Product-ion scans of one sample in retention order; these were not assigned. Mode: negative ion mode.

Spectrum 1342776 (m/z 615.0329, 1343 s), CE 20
strong (>30%): 430.973 451.017 410.988 390.994 430.995 112.988 454.986 374.983 576.982 113.061 472.039 340.997 234.996 474.984 485.768 342.011 431.033 311.019 464.998 471.020 347.011 470.978 398.998 517.026 394.992 596.958 204.984
medium (5-30%): 554.988 225.993 321.241 452.970 546.266 313.006 378.989 378.970 229.984

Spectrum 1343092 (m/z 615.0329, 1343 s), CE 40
strong (>30%): 350.982 386.986 178.990 431.012 351.027 391.989 113.059 399.008 318.984 284.993 465.987 136.984 320.994 370.981 302.991 434.911 411.005 164.998 141.096
medium (5-30%): 232.007 395.030 481.981 371.000 390.995 371.033 276.898 347.021 260.993 155.006 380.972 402.977 430.971 364.987 180.987 237.137 430.006

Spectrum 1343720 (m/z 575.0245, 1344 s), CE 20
strong (>30%): 127.016 197.025 174.996 361.983 287.011 282.129 514.991 113.023 350.998 391.018 367.035 456.014 246.998 392.978 453.026 145.019 345.032 411.002 373.186 267.006 304.000 241.140 426.995 415.011 389.027 308.000 386.998 212.980 422.037 390.982 115.040 151.077 406.969 442.118 417.041 322.994

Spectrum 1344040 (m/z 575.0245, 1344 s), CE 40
strong (>30%): 303.006 340.983 269.212 302.219 264.988 397.001 371.019 149.098 356.972 327.006 417.400 320.014 157.087 395.061 112.998 430.990 326.985 218.759 224.002 422.002 242.933 350.982 246.978 347.000 432.971 244.980 467.002 266.974
medium (5-30%): 399.111 314.980 278.984 261.014 277.003 282.995 342.930 392.028

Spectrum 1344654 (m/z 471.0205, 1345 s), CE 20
strong (>30%): 390.984 410.982 112.984 306.976 318.013 330.978 311.010 146.987 278.985 156.987 203.044 407.025 370.986
medium (5-30%): 227.012 411.322 256.013 116.939 236.003 283.339 347.193 160.982 346.998 427.310 319.223 347.075 392.022 282.285 192.199 383.212 347.056 198.080 331.219 242.979 420.004
weak (<5%): 141.919 101.860

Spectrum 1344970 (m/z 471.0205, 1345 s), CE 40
strong (>30%): 185.153 316.987 236.012 371.981 279.998 182.986 364.990 323.007 160.980 112.984 370.974 199.002 295.025 148.984 222.998 383.016
medium (5-30%): 462.871 337.979 178.995 302.980 395.035 286.999 435.390 306.980 359.035 430.971 208.898 264.987 425.049 241.282 343.007 327.356 113.000 290.784 362.172 185.190

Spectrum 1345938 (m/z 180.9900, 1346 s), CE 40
strong (>30%): 129.026 140.180 145.853 103.895 123.020 168.123 157.155 160.094 116.090 113.957 123.966 154.806 152.942 171.922 145.990 153.945

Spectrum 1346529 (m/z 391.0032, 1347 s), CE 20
strong (>30%): 113.011 271.058 267.987 259.187 168.994 283.000 143.069 288.992 254.988 266.999 282.978
medium (5-30%): 170.980 306.969 215.066 170.190 331.097 289.019 235.016 123.978 245.018 266.113 191.120 287.326 205.182 317.827 172.803 354.217 101.962 161.889 328.735 279.775
weak (<5%): 240.198 221.942 262.994 268.198 136.943

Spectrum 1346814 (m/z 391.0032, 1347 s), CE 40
strong (>30%): 248.992 171.027 198.001 266.969 352.985 187.020 224.998
medium (5-30%): 161.185 219.257 339.071 322.393 225.021 339.308 272.805 249.043 351.422 126.888
weak (<5%): 348.658 287.238 218.922 329.883 331.293 219.210 245.219 106.022 110.986 269.919 169.038 220.219 346.271 330.148 177.121 291.900 256.000 109.864 220.092

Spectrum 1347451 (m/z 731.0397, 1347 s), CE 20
strong (>30%): 671.020 490.031 411.025 420.015 607.052 521.016 492.992 517.026 156.990 547.034 731.033 471.981 633.010 300.028 469.094 503.000 389.005 273.017 186.983 493.286 574.285 243.146 587.080 472.992 598.023 299.006 537.033 544.003 413.989 344.026 524.997 417.005 713.033 421.974 393.035 695.580

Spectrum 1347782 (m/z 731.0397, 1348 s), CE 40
strong (>30%): 151.077 230.978 520.075 134.986 447.025 540.585 440.990 437.023 400.970 465.006 352.981 549.002 456.000 414.999 275.162 454.968 442.991 399.983 303.991 398.962 208.986 527.998 415.997 429.003 365.986 416.996 476.994 520.146 522.003 373.999 365.294 268.150 473.000 542.985 565.012 464.966

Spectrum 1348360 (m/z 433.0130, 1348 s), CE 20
strong (>30%): 329.003 205.005 309.001 204.980 288.997 260.978 314.991 240.986 282.986 205.024 103.005 248.980 225.001 325.007 125.060 156.011 185.989 297.997 277.993 231.002 335.987 347.008
medium (5-30%): 206.942 364.983 256.978 272.019 270.033 268.983 319.110 112.987 216.997 376.679 291.065 182.797 184.238 407.389

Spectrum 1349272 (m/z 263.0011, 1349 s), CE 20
strong (>30%): 166.993 222.995 194.988 116.998 213.000
medium (5-30%): 167.176 260.234 174.996 117.021 203.216 120.954 124.036 218.249 149.115 239.057
weak (<5%): 218.974 196.854 121.149 109.919 167.853 194.159 206.046 223.052 239.078 195.038 252.121 259.853 240.926 208.877 257.025 135.098 130.170 132.085 117.040 172.798 237.227

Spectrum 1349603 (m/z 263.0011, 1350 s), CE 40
strong (>30%): 161.995 195.927 181.029 116.997 126.996
medium (5-30%): 258.113 257.147 132.969 162.021 136.825 215.765 248.080 253.929 252.116 191.914 224.050 233.218 237.812 112.058 177.974 220.956 232.798 159.913 105.917 154.128 173.941 214.124
weak (<5%): 204.219 130.873 196.015 228.900 249.777 260.055 199.804 115.079 222.771

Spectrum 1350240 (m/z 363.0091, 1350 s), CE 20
strong (>30%): 229.980 294.994 219.026 322.975 258.996 175.014 238.990 149.056 163.072 128.995 146.967 221.014 291.150
medium (5-30%): 342.963 278.991 122.023 253.977 271.223 227.017 242.009 275.009 226.995 249.264 283.825 274.882 200.790 295.678 291.283
weak (<5%): 352.042 294.263 195.145 229.210 317.028 322.824 104.964 115.137

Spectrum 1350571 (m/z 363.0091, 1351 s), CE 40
strong (>30%): 256.982 157.006 302.981 224.993 234.992 128.992 254.995 226.991 136.998
medium (5-30%): 274.998 333.734 129.026 212.225 240.861 297.229 227.120 349.210 146.840
weak (<5%): 199.894 307.865 231.807 251.288 291.264 157.043 268.703 148.137 124.895 329.927 265.110 340.828 229.886 303.087 107.992 347.736 309.087 108.842

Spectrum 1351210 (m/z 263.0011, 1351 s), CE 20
strong (>30%): 130.995 144.990 214.991 154.991 129.014 222.995 137.006
medium (5-30%): 101.023 173.073 145.151 215.020 214.872 179.140 156.198 115.873 164.924 180.100 241.099 235.960 132.121 131.040 145.860 252.005
weak (<5%): 250.165 160.895 196.785 111.984 247.248 117.839 102.859 142.093 170.045 224.842 223.026 143.068 140.110

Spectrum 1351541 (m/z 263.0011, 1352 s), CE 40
strong (>30%): 128.995 193.010 166.994 202.996 116.995
medium (5-30%): 183.231 186.848 201.782 102.913
weak (<5%): 140.045 150.016 182.119 129.036 159.799 219.004 131.949 161.155 227.797 237.163 204.199 152.053 253.913 219.937 132.061 156.139 125.021 245.740 168.065 189.796 119.882 167.043 231.173 243.030 257.214

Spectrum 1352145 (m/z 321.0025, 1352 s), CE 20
strong (>30%): 281.004 300.993 212.992 252.986 204.990 305.815 176.996 235.103 216.990
medium (5-30%): 277.184 105.010 166.890 105.099 311.267 256.173 149.001 139.971 170.031 224.117 231.807 308.195 121.145 180.889 259.786 213.022 306.756 307.308 132.025 178.911 209.137 310.739 318.385
weak (<5%): 178.001 279.839 316.119 103.060

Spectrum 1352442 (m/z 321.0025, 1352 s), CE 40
strong (>30%): 210.995 222.999 111.024
medium (5-30%): 211.027 129.132 126.112 178.224 170.031 260.015 293.095
weak (<5%): 294.818 158.987 274.911 315.094 313.245 112.935 152.076 181.036 299.360 130.031 298.195 183.197 128.145 162.979 178.861 209.927 317.084 278.221 201.009 201.992 121.854 169.986 179.899 207.226 247.204 314.958

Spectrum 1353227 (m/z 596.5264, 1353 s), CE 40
strong (>30%): 211.003 171.063 318.977 300.990 375.035 339.984 348.999 158.011 373.004 151.109 416.989 348.970 413.003 346.980 248.993 112.019 274.987 292.989 130.994 276.986 342.016 120.993 362.995 228.027 511.979 237.219 199.004 272.997 433.030 492.943 380.006 418.069 241.963 353.004 455.978 159.062

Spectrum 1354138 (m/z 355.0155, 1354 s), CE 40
strong (>30%): 202.989 231.015 166.988 113.059 140.993 226.989
medium (5-30%): 154.989 239.121 257.242 291.354 303.840 141.006 341.296 129.878 285.961 127.938 221.901 284.352 347.309 346.713 328.042 199.173 226.853 156.999 296.001 255.769 196.220 269.262 322.893 247.724 219.001 268.327 282.035 270.856 186.843 138.948

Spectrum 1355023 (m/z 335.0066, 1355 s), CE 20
strong (>30%): 314.984 239.013 289.180 137.096 280.013 274.987
medium (5-30%): 179.141 292.096 245.853 116.927 200.037 207.842 191.929 214.796
weak (<5%): 133.820 291.336 228.953 115.018 259.954 229.226 323.292 213.073 188.119 163.823 203.050 157.012 211.037 163.966 261.070 105.960 205.832 245.834 320.392 203.769 198.148 252.789

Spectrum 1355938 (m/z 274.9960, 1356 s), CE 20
strong (>30%): 214.992 160.003 136.981
medium (5-30%): 207.007 178.991 255.005 138.894 164.982 103.099 248.940 120.988
weak (<5%): 149.910 215.831 215.775 134.118 238.144 101.902 172.022 168.922 160.037 257.198 110.964 137.970 213.214 262.190 216.808 216.956 187.223 262.008 128.852 172.067 272.254 148.911 145.868 191.140 172.125

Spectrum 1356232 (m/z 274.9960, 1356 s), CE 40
strong (>30%): 159.058 211.916
medium (5-30%): 272.920 168.078 164.933 157.142 251.095 238.794 234.217 253.880 210.080 136.915 126.046 192.001 258.845 227.787 141.129 226.890 183.828 198.878 255.739 137.917 106.135 271.108 237.865 258.135 102.910 170.004 261.857
weak (<5%): 181.136 172.808 233.754 209.109 103.859 256.189 105.960

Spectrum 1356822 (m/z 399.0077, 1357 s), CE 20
strong (>30%): 178.990 207.007 381.302 270.999 165.056 194.992 182.986 274.992 321.280 273.017 226.996 313.012 128.996 319.294
medium (5-30%): 381.261 125.096 204.985 355.215 207.827 299.036 230.903 170.941 274.934 179.042 187.899 389.451 331.287 183.037 295.308 191.149 216.941 219.849 357.227 344.838 144.047
weak (<5%): 207.065

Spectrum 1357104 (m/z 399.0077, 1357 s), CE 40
strong (>30%): 240.006 258.976 206.991 258.997 140.994 156.987 232.984 365.006 252.984
medium (5-30%): 203.997 137.025 228.989 223.000 220.835 214.816 244.865 386.363 247.259 217.931 271.211 383.389 240.063 191.924 261.256 223.021 394.034 125.076 168.940 197.860
weak (<5%): 147.844 259.041 180.117 347.393 156.846 307.834 120.846

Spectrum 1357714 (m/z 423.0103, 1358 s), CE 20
strong (>30%): 278.986 112.984 333.018 298.985 290.981 319.001 272.998 355.153
medium (5-30%): 379.249 268.978 382.976 284.986 355.243 279.350 283.036 280.021 162.093 362.993 134.965 394.249 373.091 342.222 178.954
weak (<5%): 280.089 227.947 400.979 378.909 219.957 190.803 258.157 250.055 262.809 333.175 305.224 210.855 374.254

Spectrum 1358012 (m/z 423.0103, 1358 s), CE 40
strong (>30%): 190.996 194.986 291.992 226.995 203.010 143.013
medium (5-30%): 228.989 179.139 279.102 123.066 248.009 311.389 265.290 274.888 182.068 239.783 239.100 116.008
weak (<5%): 231.792 217.197 292.072 238.932 180.072 364.777 191.060 123.832 243.762 132.157 143.081 174.820 221.973 236.976 348.099 355.101 102.926 218.264

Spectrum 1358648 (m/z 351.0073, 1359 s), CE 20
strong (>30%): 348.222 210.997 156.889 148.039 204.985 247.000 265.180 216.989 184.999 206.985 283.182 217.011 234.980 194.985 311.016
medium (5-30%): 167.012 226.990 270.005 271.830 321.692 199.021 307.122 151.160 269.897 245.132 235.271 279.205 267.171 188.042 260.896 174.122 247.035 266.991 220.133 312.722 248.902

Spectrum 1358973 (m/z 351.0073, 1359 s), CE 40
strong (>30%): 178.991 156.992 240.986 255.001 199.000 255.995 116.995 142.994 241.207
medium (5-30%): 140.993 118.867 284.112 104.132 329.952 238.181 179.023 216.890 273.126 310.727 318.205 205.189 236.206
weak (<5%): 319.306 195.179 301.777 329.164 302.182 199.051 313.097 221.869 282.000 307.372 265.714 114.995 218.094 271.022

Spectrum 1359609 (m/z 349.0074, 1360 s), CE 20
strong (>30%): 244.982 248.996 244.998 328.982 329.009 136.001 175.000 269.989 289.006
medium (5-30%): 216.986 185.004 164.997 229.983 245.946 136.996 342.988 282.976 292.929 193.812 132.153 346.396 204.030 113.935 339.103
weak (<5%): 270.965 347.027 123.846 231.088 265.306 210.774 241.882 245.045 111.885 137.021 105.099 120.938

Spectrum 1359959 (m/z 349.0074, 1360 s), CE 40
strong (>30%): 173.016 200.996 259.988
medium (5-30%): 176.993 272.097 294.794 247.948 275.021 220.179 129.987 345.371 308.726 231.003 148.022 277.795 117.903
weak (<5%): 230.101 263.943 273.052 177.936 129.944 323.818 173.068 327.960 218.979 280.206 154.068 313.947 239.858 152.097 328.300 345.187 218.223 221.921 225.220 190.991

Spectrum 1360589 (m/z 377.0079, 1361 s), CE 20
strong (>30%): 296.986 176.995 165.043 356.998 114.034 163.002
medium (5-30%): 239.224 268.253 269.160 122.092 272.197 158.177 274.289 372.420 226.775 373.031 177.167 341.810
weak (<5%): 154.854 184.885 248.885 279.879 344.735 197.972 210.103 262.758 357.154 100.880 159.935 343.954 343.980 297.055 308.944 101.863 255.261 257.320

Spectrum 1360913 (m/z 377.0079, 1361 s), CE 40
strong (>30%): 140.998 128.997 200.992 172.998 163.991 252.974 221.001 144.990 110.994 337.249 218.021 190.990
medium (5-30%): 147.885 188.996 148.899 156.911 219.051 129.022 354.937 268.817 136.825 112.898 279.066 146.041 191.240 254.317 359.748 274.782
weak (<5%): 141.042 160.829 216.977 358.957 196.883 333.194 111.022 247.112

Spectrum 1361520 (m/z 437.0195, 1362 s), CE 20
strong (>30%): 272.991 293.002 179.030 273.998 296.976
medium (5-30%): 290.987 268.988 220.979 294.948 265.011 308.983 312.077 221.989 164.991 273.087 313.007 231.018 328.987 195.009
weak (<5%): 305.013 222.009 236.810 326.149 157.980 422.680 307.226 401.941 335.720 340.795 236.997 123.835 145.931 364.962 208.208 211.001 139.880

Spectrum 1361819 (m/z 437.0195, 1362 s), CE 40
strong (>30%): 220.976 118.002 230.988 121.002 265.004 225.996 240.990 149.159 268.982 209.020 262.997
medium (5-30%): 422.345 215.980 249.014 252.985 256.998 214.990 392.724 370.870 120.984 311.077 423.152 334.052 323.690 131.877 321.888 383.784 207.942 270.747 259.292 397.464 362.748 259.259 175.845 272.897 293.060

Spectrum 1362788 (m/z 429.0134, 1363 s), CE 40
strong (>30%): 319.001 151.110 252.990 262.994 266.986 144.992 423.012 284.025 232.986
medium (5-30%): 200.992 298.012 264.987 328.975 261.262 283.695 178.847 101.051 188.925 359.946 179.969 304.016 236.928 309.929 324.995 183.112 285.309 126.096 423.073 265.782 325.152 376.423
weak (<5%): 284.147 153.176 245.115 246.036 414.026

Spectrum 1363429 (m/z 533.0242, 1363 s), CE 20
strong (>30%): 401.001 368.976 409.999 113.062 146.988 334.103 229.008 409.003 169.086 254.989 157.047 204.991 317.073 389.033 434.971 301.023 329.002 127.003 390.994 293.005 292.009 284.093 234.997 214.978 254.035
medium (5-30%): 513.011 363.001 398.985 488.973 385.994 432.945 413.000 148.988 228.988 247.010 433.025

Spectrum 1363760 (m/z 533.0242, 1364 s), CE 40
strong (>30%): 329.000 222.002 324.983 397.367 340.995 340.970 305.011 252.983 204.991 364.997 465.439 369.960 308.996 116.999 341.996 287.783 290.980 288.986 145.008 111.081 330.979 286.779 291.979 140.993 423.176
medium (5-30%): 339.334 445.662 327.343 167.011 226.947 323.055 335.986 368.972 314.995 357.352 499.448

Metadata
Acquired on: Agilent 6560 Ion Mobility
Preparation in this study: Cell lysis, methanol protein precipitation, MTBE liquid-liquid extraction with SPLASH LIPIDOMIX; hydrophobic phase analysed by reversed-phase LC-MS (Hypersil GOLD aQ) on Agilent 6560 ion mobility, negative mode.
Run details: run type: pooled QC; method: negative mode, DDA, reversed phase lipidomics; material: Kidney; chromatography: Reversed phase; Thermo Hypersil GOLD aQ (100 x 2.1mm,1.9um)
Title: Hypertonic stress promotes intracellular lipid accumulation via glutamine anaplerosis
Repository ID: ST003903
